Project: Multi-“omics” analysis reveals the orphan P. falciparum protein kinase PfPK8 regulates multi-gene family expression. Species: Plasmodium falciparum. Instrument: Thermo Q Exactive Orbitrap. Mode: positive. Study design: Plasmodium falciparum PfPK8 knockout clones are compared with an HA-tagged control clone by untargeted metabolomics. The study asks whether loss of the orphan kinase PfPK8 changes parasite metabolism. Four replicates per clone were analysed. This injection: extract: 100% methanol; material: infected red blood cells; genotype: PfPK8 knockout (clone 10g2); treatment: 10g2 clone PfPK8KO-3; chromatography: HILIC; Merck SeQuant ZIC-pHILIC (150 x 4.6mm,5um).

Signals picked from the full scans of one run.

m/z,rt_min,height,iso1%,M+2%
343.307,8.96,2.1e5,-,-
453.239,8.96,2.0e5,-,-
656.299,8.98,2.8e5,-,-
499.243,8.98,1.2e5,-,-
259.165,8.99,1.2e6,-,-
578.521,8.99,2.0e5,-,-
956.636,9.01,1.2e6,53,25
984.667,9.01,9.8e5,57,-
340.215,9.01,5.2e5,-,-
705.585,9.01,2.7e5,-,-
244.201,9.01,2.5e5,-,-
286.310,9.01,2.4e5,-,-
334.187,9.01,2.3e5,-,-
453.309,9.01,1.4e5,-,-
970.651,9.01,1.3e5,-,-
353.352,9.03,2.3e5,-,-
123.080,9.03,2.1e5,-,-
348.758,9.03,1.9e5,-,-
234.133,9.04,3.5e5,-,-
87.624,9.04,1.8e5,-,-
983.653,9.07,2.7e5,-,-
340.303,9.09,5.1e5,-,-
169.086,9.09,4.9e5,-,-
235.689,9.09,4.4e5,-,-
190.107,9.09,2.7e5,-,-
162.076,9.09,1.3e5,-,-
239.016,9.12,4.6e5,-,-
986.671,9.12,2.7e5,-,-
177.127,9.14,5.0e5,-,-
349.264,9.14,2.2e5,-,-
239.012,9.15,7.3e5,-,-
477.262,9.15,5.8e5,-,-
413.790,9.15,3.7e5,-,-
1029.658,9.15,3.4e5,-,-
482.197,9.15,2.8e5,-,-
414.209,9.15,2.3e5,-,-
268.104,9.17,8.0e5,-,-
443.222,9.17,7.0e5,-,-
720.295,9.17,4.4e5,-,-
838.557,9.17,1.3e5,-,-
